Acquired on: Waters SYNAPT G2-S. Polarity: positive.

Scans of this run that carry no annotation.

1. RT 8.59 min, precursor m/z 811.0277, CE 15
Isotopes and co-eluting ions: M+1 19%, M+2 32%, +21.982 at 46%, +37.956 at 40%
[
185.9597 <100.0>;
187.9567 <7.6>;
310.9726 <54.8>;
311.9726 <6.1>;
312.9704 <9.7>;
435.9853 <53.0>;
436.9868 <6.4>;
437.9835 <7.7>
]

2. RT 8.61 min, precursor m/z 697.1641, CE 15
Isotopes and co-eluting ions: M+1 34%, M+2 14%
[
115.0907 <7.6>;
118.1053 <7.0>;
126.0221 <12.1>;
126.0570 <6.4>;
185.9623 <6.0>;
251.0320 <9.6>;
266.1943 <7.6>;
310.9616 <7.1>;
332.9530 <9.3>;
375.7423 <6.5>;
376.0537 <6.0>;
403.7571 <5.8>;
426.3902 <8.6>;
479.9529 <6.2>;
489.4875 <7.7>;
496.3112 <5.8>;
513.2657 <5.7>;
517.3823 <7.1>;
524.6056 <5.8>;
528.5275 <6.5>;
599.7964 <5.8>;
613.6794 <6.0>;
627.2577 <6.4>;
632.2407 <5.8>;
637.3674 <8.7>;
652.3644 <6.5>;
655.2338 <6.0>;
655.6640 <7.4>;
656.2729 <6.7>;
656.3650 <6.5>;
659.5868 <8.0>;
659.8433 <9.0>;
665.7512 <5.8>;
668.3554 <6.7>;
669.1814 <7.3>;
697.1660 <100.0>
]

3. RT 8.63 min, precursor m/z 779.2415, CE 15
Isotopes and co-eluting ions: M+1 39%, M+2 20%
[
148.0049 <11.1>;
149.9983 <6.4>;
184.0670 <3.8>;
184.0725 <18.0>;
201.9362 <7.3>;
252.0790 <2.9>;
273.0140 <10.5>;
273.0219 <4.3>;
275.0139 <3.9>;
277.0115 <3.2>;
334.9496 <2.8>;
398.0213 <4.2>;
398.0304 <3.4>;
398.0389 <4.6>;
400.0231 <2.8>;
400.0307 <5.4>;
400.2427 <2.9>;
413.9981 <3.1>;
459.2245 <3.4>;
491.9029 <3.2>;
519.9667 <3.0>;
523.0495 <3.1>;
524.0460 <3.6>;
542.3815 <3.3>;
555.7758 <3.0>;
578.4388 <3.6>;
595.8359 <4.6>;
614.3511 <2.8>;
617.3553 <3.5>;
708.3153 <3.4>;
736.9188 <4.5>;
740.3768 <4.9>;
754.7814 <4.5>;
760.4174 <3.4>;
776.6772 <2.9>;
779.2401 <100.0>
]

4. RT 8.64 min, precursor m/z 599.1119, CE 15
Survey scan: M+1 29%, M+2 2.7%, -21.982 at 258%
[
112.0861 <2.1>;
120.0835 <1.9>;
142.0533 <2.4>;
149.0219 <2.6>;
163.9784 <3.8>;
165.9717 <1.7>;
171.9823 <2.7>;
184.1522 <1.8>;
185.0611 <1.6>;
185.9601 <21.8>;
187.9561 <2.6>;
188.9531 <1.7>;
200.1372 <3.6>;
201.9338 <7.6>;
255.1077 <1.8>;
259.2138 <1.9>;
293.0890 <2.0>;
294.7854 <2.3>;
299.0433 <1.6>;
348.0130 <2.1>;
352.9742 <3.1>;
372.1044 <1.7>;
413.9899 <1.7>;
470.1899 <1.9>;
473.7050 <1.7>;
473.9299 <10.8>;
473.9473 <3.7>;
474.9351 <2.5>;
475.9359 <3.1>;
492.2577 <2.6>;
520.3345 <1.8>;
563.2375 <2.3>;
576.4243 <1.9>;
578.8191 <3.5>;
585.0349 <3.6>;
599.1132 <100.0>
]

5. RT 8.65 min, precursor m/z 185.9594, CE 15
[
100.0776 <48.8>;
106.9636 <34.2>;
113.1237 <36.6>;
115.0578 <73.2>;
118.0640 <56.1>;
124.1147 <41.5>;
128.0663 <46.3>;
140.0864 <36.6>;
142.1227 <46.0>;
143.0757 <100.0>;
144.0731 <34.2>;
145.0808 <43.9>;
145.9732 <57.8>;
147.0712 <50.6>;
147.9894 <56.1>;
149.0690 <46.3>;
167.0851 <46.3>
]

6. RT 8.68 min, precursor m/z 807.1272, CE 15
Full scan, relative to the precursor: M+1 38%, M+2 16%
[
134.1339 <0.7>;
148.0026 <1.1>;
149.0235 <0.8>;
184.0672 <1.5>;
184.0736 <2.9>;
185.9583 <14.0>;
193.0513 <0.9>;
201.9345 <2.8>;
202.9338 <0.7>;
203.9296 <1.6>;
237.0760 <1.3>;
252.1185 <0.7>;
273.0213 <0.7>;
301.1407 <0.9>;
310.9590 <2.3>;
310.9711 <8.0>;
332.9555 <0.7>;
348.9290 <2.7>;
350.9302 <0.8>;
377.1693 <0.7>;
429.1177 <0.7>;
434.1973 <0.9>;
435.9832 <5.8>;
479.9544 <0.8>;
497.9185 <0.9>;
525.2745 <0.7>;
560.9989 <1.2>;
584.7352 <1.2>;
585.1777 <0.7>;
642.9196 <0.8>;
644.9205 <1.7>;
681.1893 <5.3>;
682.1895 <1.3>;
710.3010 <0.7>;
747.8528 <0.8>;
807.1273 <100.0>
]

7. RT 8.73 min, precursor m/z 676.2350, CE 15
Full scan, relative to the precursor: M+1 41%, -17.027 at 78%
[
109.1015 <13.3>;
121.0280 <12.9>;
149.0233 <100.0>;
150.0280 <10.8>;
193.0500 <71.7>;
194.0531 <14.2>;
201.9342 <5.1>;
239.1050 <4.4>;
257.1154 <14.7>;
301.1408 <33.3>;
302.1454 <7.8>;
341.0641 <44.0>;
385.0882 <24.8>;
385.0989 <11.7>;
386.0870 <5.7>;
386.0938 <5.8>;
493.1767 <4.4>;
533.0947 <4.8>;
533.1034 <11.2>;
641.1985 <15.5>;
659.2082 <86.3>;
660.2064 <26.8>;
660.2195 <11.6>;
661.2184 <10.2>
]

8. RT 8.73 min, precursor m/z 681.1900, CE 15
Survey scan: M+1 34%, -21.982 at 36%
[
221.0837 <1.1>;
266.9989 <0.6>;
281.0546 <0.6>;
288.9854 <0.9>;
324.9811 <0.8>;
341.0157 <4.3>;
355.0711 <2.1>;
359.0247 <0.7>;
414.0020 <0.8>;
429.0853 <1.4>;
607.2817 <0.5>;
661.0002 <0.6>;
681.1893 <100.0>
]

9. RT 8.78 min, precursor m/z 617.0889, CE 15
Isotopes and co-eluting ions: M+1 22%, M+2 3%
[
104.0515 <9.9>;
149.0221 <100.0>;
167.1207 <8.3>;
167.8765 <8.1>;
169.9849 <16.8>;
185.9566 <10.0>;
185.9652 <12.2>;
193.0504 <58.8>;
201.9323 <15.0>;
205.0912 <9.2>;
213.1248 <12.8>;
217.1441 <14.8>;
221.0531 <22.4>;
227.9714 <25.3>;
237.0677 <11.8>;
237.0773 <9.8>;
254.9651 <8.3>;
283.1039 <10.5>;
305.9994 <8.5>;
310.1704 <16.6>;
348.1675 <8.1>;
371.2377 <11.0>;
374.2398 <8.5>;
385.0873 <13.0>;
386.1507 <13.2>;
387.2760 <9.2>;
413.7351 <9.2>;
429.1129 <8.5>;
497.2339 <9.2>;
516.2645 <18.4>;
519.2543 <14.8>;
531.1993 <13.4>;
577.1260 <31.3>
]

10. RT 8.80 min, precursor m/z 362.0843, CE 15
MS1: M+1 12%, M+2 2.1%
[
119.0366 <4.6>;
124.0377 <9.7>;
136.0614 <76.1>;
143.0311 <100.0>;
144.0364 <6.7>;
201.9327 <6.0>;
201.9400 <4.6>;
244.0770 <38.7>;
244.0822 <13.8>;
245.0851 <4.6>;
275.8513 <6.2>
]

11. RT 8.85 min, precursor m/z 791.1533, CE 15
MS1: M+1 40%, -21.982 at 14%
[
169.9866 <1.7>;
185.9557 <0.7>;
207.0621 <0.6>;
288.9850 <1.0>;
294.9993 <1.5>;
332.9565 <1.1>;
420.0116 <1.1>;
791.1536 <100.0>
]

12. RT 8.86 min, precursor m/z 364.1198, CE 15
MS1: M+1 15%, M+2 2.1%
[
124.0372 <13.0>;
143.0318 <100.0>;
201.9343 <6.3>;
208.0595 <8.0>;
240.2362 <5.1>;
243.9458 <4.2>;
244.0782 <60.2>;
245.0782 <5.3>;
364.1189 <58.9>
]

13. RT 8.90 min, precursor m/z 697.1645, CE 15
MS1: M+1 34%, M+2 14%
[
150.0274 <1.6>;
176.0274 <1.5>;
183.8839 <1.0>;
193.0515 <2.2>;
206.8238 <1.1>;
219.2760 <1.1>;
243.0475 <1.4>;
244.3023 <1.5>;
269.1118 <1.1>;
306.2336 <1.3>;
311.2932 <1.9>;
325.1431 <1.0>;
349.1423 <1.0>;
372.8208 <1.3>;
383.2516 <1.0>;
384.0746 <1.7>;
409.7201 <1.1>;
411.1576 <1.0>;
436.2204 <1.0>;
442.2556 <1.2>;
470.2032 <1.3>;
501.9629 <1.3>;
543.0158 <1.1>;
561.4194 <1.2>;
589.1155 <1.0>;
605.9780 <1.0>;
606.6138 <1.2>;
609.8124 <1.2>;
630.1369 <1.1>;
639.2870 <1.3>;
641.0806 <1.5>;
646.5554 <1.2>;
656.2779 <1.2>;
680.4138 <1.5>;
697.1647 <100.0>
]

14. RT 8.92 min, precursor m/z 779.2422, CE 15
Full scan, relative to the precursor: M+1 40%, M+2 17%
[
125.0003 <1.8>;
171.1116 <1.5>;
184.0734 <7.0>;
207.0640 <1.7>;
444.1790 <1.0>;
465.2144 <1.0>;
467.3895 <1.0>;
472.2483 <1.1>;
511.3383 <1.0>;
558.4176 <1.0>;
588.5692 <1.6>;
597.4808 <6.4>;
599.4908 <1.1>;
607.0584 <1.1>;
611.2603 <1.6>;
619.3334 <1.8>;
619.3514 <1.0>;
620.3370 <1.4>;
625.2572 <1.0>;
647.3239 <1.6>;
665.2578 <1.4>;
673.8530 <1.0>;
679.9809 <1.0>;
683.2245 <2.3>;
690.3694 <1.8>;
690.3886 <1.0>;
693.3373 <1.0>;
719.3008 <1.3>;
720.8379 <1.3>;
721.4662 <1.7>;
762.3556 <1.6>;
770.3904 <1.0>;
773.8429 <1.2>;
774.9051 <1.4>;
779.2415 <100.0>
]

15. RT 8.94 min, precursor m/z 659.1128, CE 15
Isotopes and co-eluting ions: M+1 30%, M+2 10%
[
109.1025 <10.3>;
121.0285 <22.7>;
148.9922 <4.9>;
149.0234 <100.0>;
150.0232 <4.6>;
193.0493 <72.5>;
194.0517 <5.0>;
201.9343 <8.9>;
237.0722 <20.9>;
237.0792 <18.0>;
257.1143 <5.8>;
341.0605 <24.8>;
341.0708 <6.2>;
385.0914 <17.4>;
533.1032 <11.2>;
659.1172 <7.2>
]

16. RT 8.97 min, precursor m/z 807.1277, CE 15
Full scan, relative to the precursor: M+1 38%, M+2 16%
[
124.9979 <0.7>;
149.0229 <2.0>;
184.0724 <11.3>;
185.0756 <1.4>;
185.9591 <1.2>;
193.0512 <1.2>;
201.9335 <1.1>;
231.7692 <0.6>;
237.0780 <1.7>;
244.1853 <0.7>;
257.7204 <0.7>;
301.1441 <0.9>;
342.4215 <0.8>;
354.7905 <0.7>;
399.1958 <0.7>;
415.1469 <0.8>;
436.1778 <0.6>;
485.2172 <0.9>;
503.7032 <0.7>;
505.2007 <0.7>;
574.2749 <0.6>;
577.2384 <0.7>;
586.6031 <0.6>;
593.7527 <0.6>;
625.5230 <0.8>;
663.6285 <0.6>;
684.2446 <0.7>;
714.9031 <0.7>;
721.3605 <0.8>;
722.3365 <0.8>;
763.1246 <0.6>;
770.6238 <1.0>;
797.7940 <0.7>;
807.1279 <100.0>
]

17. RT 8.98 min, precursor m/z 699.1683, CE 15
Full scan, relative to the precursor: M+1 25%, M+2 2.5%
[
108.0108 <15.3>;
109.1012 <15.8>;
126.0211 <33.9>;
136.0759 <22.1>;
149.0252 <33.9>;
175.1225 <18.5>;
193.0431 <14.9>;
207.0836 <14.9>;
241.9558 <15.4>;
254.1414 <15.4>;
266.9276 <19.6>;
268.0495 <15.8>;
273.0791 <17.6>;
282.0496 <17.6>;
282.9008 <32.1>;
309.1781 <19.9>;
379.1992 <17.6>;
439.2238 <17.2>;
449.2267 <22.6>;
496.2565 <21.3>;
562.7687 <17.6>;
577.1338 <35.2>;
585.3951 <16.7>;
587.2650 <24.9>;
595.2856 <16.7>;
613.3174 <17.2>;
623.3435 <20.3>;
626.1882 <22.2>;
633.8217 <17.2>;
639.2075 <18.5>;
644.2673 <17.2>;
668.3027 <29.8>;
679.3510 <14.5>;
697.5332 <14.9>;
699.1628 <100.0>;
699.1777 <52.8>
]

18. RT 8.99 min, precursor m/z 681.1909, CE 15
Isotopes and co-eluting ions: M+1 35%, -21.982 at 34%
[
147.0674 <1.5>;
149.0452 <1.2>;
171.9793 <1.2>;
175.0417 <0.8>;
182.0469 <1.2>;
201.9323 <0.8>;
207.0329 <3.8>;
221.0838 <4.0>;
237.0756 <0.7>;
267.0001 <2.7>;
281.0462 <2.1>;
281.0548 <2.2>;
324.9810 <1.4>;
324.9872 <1.2>;
333.8065 <0.8>;
339.0376 <0.9>;
341.0123 <3.6>;
341.0185 <4.6>;
341.0271 <1.2>;
355.0698 <5.0>;
355.0841 <0.9>;
369.6634 <0.7>;
375.1755 <0.8>;
383.1471 <1.1>;
400.9857 <1.2>;
429.0856 <9.6>;
430.0818 <1.8>;
430.0948 <0.8>;
490.2309 <1.2>;
551.3250 <1.2>;
600.1085 <0.8>;
637.0601 <1.2>;
640.2281 <0.9>;
663.3253 <0.8>;
665.1934 <1.3>;
681.1907 <100.0>
]

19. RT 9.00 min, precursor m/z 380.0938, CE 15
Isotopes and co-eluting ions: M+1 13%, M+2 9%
[
104.1044 <31.3>;
106.0648 <33.9>;
138.0505 <31.3>;
147.0907 <38.8>;
149.0284 <34.0>;
157.0446 <44.8>;
157.0682 <55.2>;
170.0263 <34.3>;
170.0721 <40.2>;
185.0974 <63.6>;
185.1020 <46.8>;
186.0258 <46.3>;
203.0942 <41.8>;
203.1033 <32.8>;
208.0103 <41.8>;
212.1617 <46.3>;
221.8946 <35.8>;
232.1179 <34.3>;
235.0508 <32.8>;
235.1262 <38.8>;
238.1180 <53.7>;
240.2313 <100.0>;
249.1319 <32.8>;
260.1264 <32.8>;
260.1651 <38.8>;
261.0647 <40.3>;
266.9273 <38.8>;
280.0682 <37.3>;
293.0419 <38.8>;
294.0941 <50.7>;
295.1148 <35.8>;
306.0681 <53.7>;
320.1568 <43.1>;
324.9926 <53.1>;
341.0622 <32.8>;
352.1930 <44.8>
]

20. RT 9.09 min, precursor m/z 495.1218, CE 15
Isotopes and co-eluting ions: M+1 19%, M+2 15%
[
127.0327 <7.9>;
164.9884 <32.8>;
180.9831 <20.2>;
186.1057 <23.8>;
194.0151 <5.3>;
207.0222 <16.9>;
208.9777 <5.1>;
209.0393 <6.4>;
222.0459 <6.1>;
224.0617 <12.4>;
268.0509 <100.0>;
269.0540 <8.5>;
270.0501 <5.3>;
304.9912 <22.1>;
320.9862 <15.1>;
376.9757 <5.0>;
392.0586 <10.4>;
408.0541 <11.6>
]

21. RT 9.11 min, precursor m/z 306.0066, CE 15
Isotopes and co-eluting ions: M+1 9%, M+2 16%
[
107.0847 <9.6>;
112.0046 <10.2>;
113.0847 <9.3>;
113.1058 <15.6>;
115.0387 <10.5>;
121.9925 <10.5>;
123.0036 <7.8>;
135.0219 <15.9>;
144.0062 <8.1>;
162.0953 <17.4>;
163.0660 <7.8>;
164.9810 <11.1>;
171.9788 <9.3>;
184.0888 <20.4>;
185.0975 <15.6>;
193.0694 <7.8>;
193.1287 <12.6>;
194.1125 <10.2>;
204.9474 <9.3>;
212.2420 <11.5>;
212.9875 <9.0>;
218.9388 <37.9>;
222.9314 <8.4>;
222.9374 <8.8>;
223.2045 <11.7>;
226.0781 <8.7>;
227.7571 <13.2>;
231.9694 <100.0>;
232.0052 <8.7>;
233.9677 <27.4>;
233.9732 <20.6>;
246.9270 <12.3>;
248.9849 <13.8>;
278.7091 <7.8>;
290.1721 <10.2>;
292.1134 <13.8>
]

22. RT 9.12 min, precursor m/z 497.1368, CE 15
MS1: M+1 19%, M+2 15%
[
127.0333 <7.9>;
164.9884 <27.2>;
180.9832 <16.3>;
186.1059 <27.8>;
194.0160 <6.9>;
208.9786 <7.7>;
209.0367 <5.2>;
224.0615 <6.9>;
268.0510 <100.0>;
269.0546 <11.0>;
270.0492 <11.2>
]

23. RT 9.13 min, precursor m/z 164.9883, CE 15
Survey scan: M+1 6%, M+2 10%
[
115.0516 <50.3>;
124.0628 <68.3>;
139.0701 <100.0>;
151.0819 <64.7>
]

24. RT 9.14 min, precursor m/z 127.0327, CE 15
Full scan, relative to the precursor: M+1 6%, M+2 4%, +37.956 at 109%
[
110.0023 <29.3>;
127.0358 <100.0>
]

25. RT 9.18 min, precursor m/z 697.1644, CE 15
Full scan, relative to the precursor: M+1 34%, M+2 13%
[
176.8754 <99.1>;
178.8737 <13.4>;
452.7068 <5.4>;
573.6205 <4.6>;
608.2294 <4.7>;
697.1641 <100.0>
]

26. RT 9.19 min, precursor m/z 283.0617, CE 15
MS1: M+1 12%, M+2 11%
[
112.8958 <4.6>;
117.0694 <5.2>;
133.0742 <7.2>;
134.1000 <6.2>;
180.9958 <5.9>;
188.0500 <9.8>;
193.9846 <4.9>;
195.9964 <7.8>;
197.9952 <6.2>;
206.9961 <4.9>;
207.0225 <72.7>;
208.0283 <100.0>;
209.0284 <20.7>;
222.1096 <6.2>;
224.9354 <6.2>;
228.8692 <6.5>;
234.2017 <7.8>;
237.1694 <6.2>;
240.1073 <4.9>;
250.9688 <11.2>;
266.0212 <9.8>;
283.0608 <7.2>
]

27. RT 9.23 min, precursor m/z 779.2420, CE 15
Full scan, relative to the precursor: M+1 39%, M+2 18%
[
176.8750 <100.0>;
178.8744 <18.8>;
388.7234 <6.8>;
452.6900 <6.6>;
486.6945 <4.5>;
590.6086 <5.9>;
779.2384 <86.8>
]

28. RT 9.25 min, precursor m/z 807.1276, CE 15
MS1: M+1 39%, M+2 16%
[
176.8753 <91.7>;
178.8743 <28.9>;
180.8717 <4.6>;
314.7865 <26.6>;
316.7828 <5.6>;
316.7901 <6.0>;
370.7513 <15.5>;
372.7462 <4.5>;
412.7621 <7.4>;
414.7602 <13.9>;
452.6974 <11.6>;
468.7305 <6.8>;
470.7278 <4.1>;
807.1262 <100.0>
]

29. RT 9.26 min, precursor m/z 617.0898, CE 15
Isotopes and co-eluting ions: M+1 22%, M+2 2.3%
[
136.9393 <4.8>;
149.0251 <11.2>;
176.8713 <43.1>;
176.8758 <100.0>;
177.1371 <5.2>;
177.9508 <4.6>;
178.8734 <34.5>;
193.0471 <9.7>;
198.8476 <4.1>;
208.1228 <5.2>;
222.8202 <5.7>;
224.8160 <10.6>;
226.9741 <7.8>;
251.2108 <5.3>;
345.0550 <4.4>;
382.8337 <4.8>;
386.1030 <4.6>;
388.7192 <4.6>;
407.3363 <6.7>;
457.1378 <6.4>;
569.0859 <4.9>;
574.6520 <6.3>;
577.1399 <21.8>;
584.9627 <8.3>;
617.0985 <5.9>
]

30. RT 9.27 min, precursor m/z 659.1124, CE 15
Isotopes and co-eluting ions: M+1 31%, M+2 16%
[
121.0301 <5.8>;
149.0236 <55.1>;
150.0267 <7.3>;
176.8753 <100.0>;
178.8741 <22.5>;
180.8711 <4.2>;
193.0484 <26.7>;
194.0546 <4.1>;
257.1195 <4.2>;
264.9800 <5.3>;
284.1354 <4.2>;
298.8101 <4.0>;
341.0652 <18.5>;
342.0656 <4.0>;
353.2523 <4.6>;
385.0905 <8.7>;
452.7022 <12.7>;
533.1058 <10.0>;
590.6044 <4.4>;
590.6159 <5.5>;
592.6019 <4.2>;
594.6006 <6.9>;
641.1943 <4.0>;
659.1031 <11.2>
]

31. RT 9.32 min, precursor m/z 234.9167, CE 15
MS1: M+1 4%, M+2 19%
[
111.0395 <27.1>;
121.0264 <48.6>;
125.8339 <28.4>;
138.0796 <24.0>;
149.0267 <100.0>;
149.1138 <21.4>;
196.0508 <25.7>
]

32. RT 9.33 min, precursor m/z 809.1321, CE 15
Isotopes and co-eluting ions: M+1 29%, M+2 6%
[
176.8746 <100.0>;
178.8731 <55.8>;
314.7859 <17.6>;
316.7788 <8.5>;
316.7870 <15.9>;
318.7857 <6.5>;
370.7473 <6.2>;
372.7483 <9.8>;
372.7582 <4.9>;
414.7540 <4.2>;
414.7657 <6.1>;
452.6954 <14.2>;
454.6901 <5.0>;
454.7029 <8.2>;
550.6711 <4.6>;
809.1313 <34.4>
]

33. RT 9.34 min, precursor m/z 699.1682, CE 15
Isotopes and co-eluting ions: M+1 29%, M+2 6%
[
176.8751 <100.0>;
178.8734 <22.8>;
178.8782 <5.3>;
436.7213 <4.8>;
454.6921 <4.2>;
699.1658 <13.3>
]

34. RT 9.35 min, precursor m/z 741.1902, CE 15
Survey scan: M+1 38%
[
176.8753 <100.0>;
178.8737 <19.5>;
741.1840 <10.3>;
741.2004 <5.5>
]

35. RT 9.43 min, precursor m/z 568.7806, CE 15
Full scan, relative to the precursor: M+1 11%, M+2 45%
[
176.8753 <100.0>;
178.8729 <19.7>
]

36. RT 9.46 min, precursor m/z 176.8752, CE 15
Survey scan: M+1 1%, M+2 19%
[
100.1271 <8.4>;
102.9770 <7.0>;
103.9855 <13.2>;
107.0661 <11.7>;
110.0357 <10.9>;
111.0398 <10.6>;
111.1499 <13.2>;
113.8750 <12.8>;
116.9736 <9.2>;
117.9281 <9.9>;
120.0354 <9.4>;
127.8397 <7.7>;
128.0851 <7.7>;
129.0388 <25.7>;
129.9912 <9.5>;
132.1015 <8.4>;
132.8877 <13.9>;
133.8498 <7.0>;
135.0576 <17.2>;
141.1524 <7.3>;
146.0859 <8.1>;
153.0167 <7.3>;
153.9949 <7.0>;
156.0327 <14.3>;
156.8825 <10.6>;
160.0164 <7.0>;
160.8768 <9.2>;
161.8291 <8.1>;
162.1302 <8.1>;
164.0979 <9.9>;
164.1387 <7.0>;
165.0871 <9.9>;
165.8067 <9.5>;
169.9267 <10.3>;
174.1222 <12.5>;
176.8729 <100.0>
]

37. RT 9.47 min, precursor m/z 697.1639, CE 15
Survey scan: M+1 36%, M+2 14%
[
136.9401 <7.9>;
176.8752 <100.0>;
178.8741 <26.4>;
208.0106 <4.8>;
208.9694 <6.2>;
240.8939 <4.7>;
590.6144 <5.4>;
697.1638 <82.8>
]

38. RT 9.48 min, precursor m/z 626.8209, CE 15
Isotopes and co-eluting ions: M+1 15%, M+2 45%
[
136.9404 <100.0>;
138.9382 <9.4>;
176.8747 <18.8>;
234.9165 <35.4>;
236.9143 <4.7>
]

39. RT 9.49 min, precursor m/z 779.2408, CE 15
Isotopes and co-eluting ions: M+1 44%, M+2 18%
[
176.8747 <100.0>;
178.8724 <26.4>;
314.7832 <9.4>;
388.7184 <11.9>;
486.6855 <5.2>;
779.2423 <72.7>
]

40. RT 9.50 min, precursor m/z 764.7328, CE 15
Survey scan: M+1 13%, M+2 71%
[
176.8751 <100.0>;
178.8733 <13.4>;
372.8265 <6.3>
]
